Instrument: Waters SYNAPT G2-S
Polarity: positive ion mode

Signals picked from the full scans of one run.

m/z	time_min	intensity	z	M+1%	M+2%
126.067	10.83	2.6e2	-	-	-
702.865	10.83	2.4e2	-	-	-
160.087	10.83	2.3e2	-	-	-
345.186	10.83	2.2e2	-	-	-
150.103	10.89	6.7e2	-	-	-
130.065	10.89	6.1e2	-	-	-
333.094	10.89	5.6e2	-	-	-
280.096	10.89	4.3e2	-	-	-
313.163	10.89	4.1e2	-	-	-
343.172	10.89	3.9e2	-	-	-
489.196	10.89	3.2e2	-	-	-
179.119	10.89	2.8e2	-	-	-
206.129	10.89	2.8e2	-	-	-
682.794	10.89	2.6e2	-	-	-
336.128	10.89	2.3e2	-	-	-
286.950	10.89	2.3e2	-	-	-
350.266	10.89	2.3e2	-	-	-
582.401	10.95	1.1e3	-	-	-
315.180	10.95	7.9e2	-	-	-
164.119	10.95	5.0e2	-	-	-
259.152	10.95	3.6e2	-	-	-
546.819	10.95	2.4e2	-	-	-
187.096	11.02	6.4e2	-	-	-
504.846	11.02	3.4e2	-	-	-
166.135	11.02	2.5e2	-	-	-
445.168	11.02	2.2e2	-	-	-
233.078	11.08	9.8e2	-	-	-
331.209	11.08	9.6e2	-	-	-
367.152	11.08	5.2e2	-	-	-
199.095	11.08	3.7e2	-	-	-
190.134	11.08	3.6e2	-	-	-
152.107	11.08	3.3e2	-	-	-
204.124	11.08	3.3e2	-	-	-
383.125	11.08	3.2e2	-	-	-
389.252	11.08	3.0e2	-	-	-
313.233	11.08	2.8e2	-	-	-
770.851	11.08	1.9e2	-	-	-
262.135	11.08	1.8e2	-	-	-
274.172	11.16	4.6e2	-	-	-
498.898	11.16	4.5e2	-	-	-
147.092	11.16	3.8e2	-	-	-
299.146	11.16	3.8e2	-	-	-
354.894	11.16	2.0e2	-	-	-
218.920	11.16	2.0e2	-	-	-
332.331	11.22	9.5e2	1	26	-
136.112	11.22	6.5e2	-	-	-
287.145	11.22	5.0e2	-	-	-
245.136	11.22	4.4e2	-	-	-
178.134	11.22	3.9e2	-	-	-
382.316	11.22	3.1e2	-	-	-
260.900	11.22	2.9e2	-	-	-
283.224	11.22	2.8e2	-	-	-
221.076	11.22	2.4e2	-	-	-
329.156	11.22	2.2e2	-	-	-
611.422	11.30	1.1e3	2	70	-
177.113	11.30	4.9e2	-	-	-
114.894	11.30	3.0e2	-	-	-
228.233	11.30	2.8e2	-	-	-
231.099	11.30	2.6e2	-	-	-
245.116	11.30	2.5e2	-	-	-
358.367	11.30	2.4e2	-	-	-
776.793	11.30	2.3e2	-	-	-
113.071	11.30	2.2e2	-	-	-
177.102	11.30	2.2e2	-	-	-
175.098	11.30	2.2e2	-	-	-
261.110	11.35	1.3e3	-	-	-
218.108	11.35	8.0e2	-	-	-
185.115	11.35	7.8e2	-	-	-
239.089	11.35	6.2e2	-	-	-
216.127	11.35	5.0e2	-	-	-
139.098	11.35	4.8e2	-	-	-
244.924	11.35	3.8e2	-	-	-
353.208	11.35	3.4e2	-	-	-
318.124	11.35	3.3e2	-	-	-
221.163	11.35	3.0e2	-	-	-
214.113	11.35	2.9e2	-	-	-
171.064	11.35	2.4e2	-	-	-
139.915	11.35	2.1e2	-	-	-
401.141	11.35	2.1e2	-	-	-
357.147	11.41	1.2e3	1	26	-
301.141	11.41	6.2e2	-	-	-
153.103	11.41	4.6e2	-	-	-
151.087	11.41	4.3e2	-	-	-
229.105	11.41	4.2e2	-	-	-
279.192	11.41	3.9e2	-	-	-
425.135	11.41	3.5e2	-	-	-
724.777	11.41	3.4e2	-	-	-
368.425	11.41	3.4e2	-	-	-
352.104	11.41	3.4e2	-	-	-
444.242	11.41	3.2e2	-	-	-
761.568	11.41	3.1e2	-	-	-
661.470	11.41	2.6e2	-	-	-
640.823	11.41	2.6e2	-	-	-
152.022	11.41	1.8e2	-	-	-
456.837	11.41	1.4e2	-	-	-
373.120	11.49	7.0e2	-	-	-
305.158	11.49	4.6e2	-	-	-
258.142	11.49	3.2e2	-	-	-
141.102	11.49	2.6e2	-	-	-
203.129	11.49	2.4e2	-	-	-
399.249	11.49	2.2e2	-	-	-
171.120	11.49	2.1e2	-	-	-
389.094	11.49	1.9e2	-	-	-
441.111	11.49	1.5e2	-	-	-
109.076	11.55	9.6e2	-	-	-
377.120	11.55	6.4e2	-	-	-
637.965	11.55	5.5e2	-	-	-
274.169	11.55	3.6e2	-	-	-
341.263	11.55	2.7e2	-	-	-
269.138	11.55	2.3e2	-	-	-
145.955	11.55	2.0e2	-	-	-
380.900	11.55	1.6e2	-	-	-
207.110	11.62	5.9e2	-	-	-
640.443	11.62	5.8e2	-	-	-
150.092	11.62	3.9e2	-	-	-
303.106	11.62	3.6e2	-	-	-
122.072	11.62	3.2e2	-	-	-
267.158	11.62	3.0e2	-	-	-
834.739	11.62	2.2e2	-	-	-
106.065	11.62	1.4e2	-	-	-
705.129	11.68	1.7e3	-	-	-
707.125	11.68	9.0e2	-	-	-
176.118	11.68	7.1e2	-	-	-
410.850	11.68	4.0e2	-	-	-
347.131	11.68	3.6e2	-	-	-
192.113	11.68	3.0e2	-	-	-
174.103	11.68	2.7e2	-	-	-
207.124	11.68	2.6e2	-	-	-
172.154	11.68	2.5e2	-	-	-
214.254	11.68	2.2e2	-	-	-
200.237	11.68	1.9e2	-	-	-
557.089	11.68	1.5e2	-	-	-
273.131	11.76	3.4e2	-	-	-
121.077	11.76	2.6e2	-	-	-
130.160	11.76	2.4e2	-	-	-
136.075	11.76	2.3e2	-	-	-
123.100	11.76	1.8e2	-	-	-
413.322	11.76	1.8e2	-	-	-
167.080	11.82	3.2e2	-	-	-
127.087	11.82	2.8e2	-	-	-
556.771	11.82	2.2e2	-	-	-
846.705	11.82	1.9e2	-	-	-
355.153	11.87	6.5e2	-	-	-
151.123	11.87	5.4e2	-	-	-
485.302	11.87	3.8e2	-	-	-
191.130	11.87	3.1e2	-	-	-
588.805	11.87	2.5e2	-	-	-
669.464	11.95	4.1e2	-	-	-
759.220	12.01	6.4e2	-	-	-
229.104	12.01	3.1e2	-	-	-
241.178	12.01	3.0e2	-	-	-
231.252	12.01	2.5e2	-	-	-
309.207	12.01	2.0e2	-	-	-
758.219	12.09	7.3e2	-	-	-
779.151	12.09	4.5e2	-	-	-
780.147	12.09	4.2e2	-	-	-
136.049	12.09	2.9e2	-	-	-
369.296	12.09	2.3e2	-	-	-
178.098	12.09	2.1e2	-	-	-
302.078	12.09	1.9e2	-	-	-
333.333	12.09	1.8e2	-	-	-
448.890	12.09	1.8e2	-	-	-
218.110	12.14	6.3e2	-	-	-
504.844	12.14	3.8e2	-	-	-
719.522	12.14	2.2e2	-	-	-
166.135	12.14	2.1e2	-	-	-
818.775	12.14	1.8e2	-	-	-
313.236	12.22	5.0e2	-	-	-
185.117	12.22	4.7e2	-	-	-
155.154	12.22	3.7e2	-	-	-
297.242	12.22	2.8e2	-	-	-
193.108	12.22	2.5e2	-	-	-
256.265	12.22	2.4e2	-	-	-
329.156	12.22	2.3e2	-	-	-
149.070	12.22	2.2e2	-	-	-
122.097	12.28	1.5e3	-	-	-
271.152	12.28	1.0e3	1	25	-
110.071	12.28	7.9e2	-	-	-
356.191	12.28	4.1e2	-	-	-
381.107	12.28	3.8e2	-	-	-
299.109	12.28	2.5e2	-	-	-
831.677	12.28	2.2e2	-	-	-
362.150	12.28	2.0e2	-	-	-
158.154	12.28	1.7e2	-	-	-
262.134	12.28	1.7e2	-	-	-
125.108	12.34	1.3e3	-	-	-
373.120	12.34	4.1e2	-	-	-
180.114	12.34	4.1e2	-	-	-
303.105	12.34	3.7e2	-	-	-
696.504	12.34	3.3e2	-	-	-
259.116	12.34	3.1e2	-	-	-
104.071	12.34	3.1e2	-	-	-
206.130	12.41	2.6e2	-	-	-
163.087	12.41	2.2e2	-	-	-
262.114	12.41	2.2e2	-	-	-
377.209	12.41	1.7e2	-	-	-
354.285	12.47	8.4e2	-	-	-
179.118	12.47	3.5e2	-	-	-
114.092	12.47	3.4e2	-	-	-
164.107	12.47	3.2e2	-	-	-
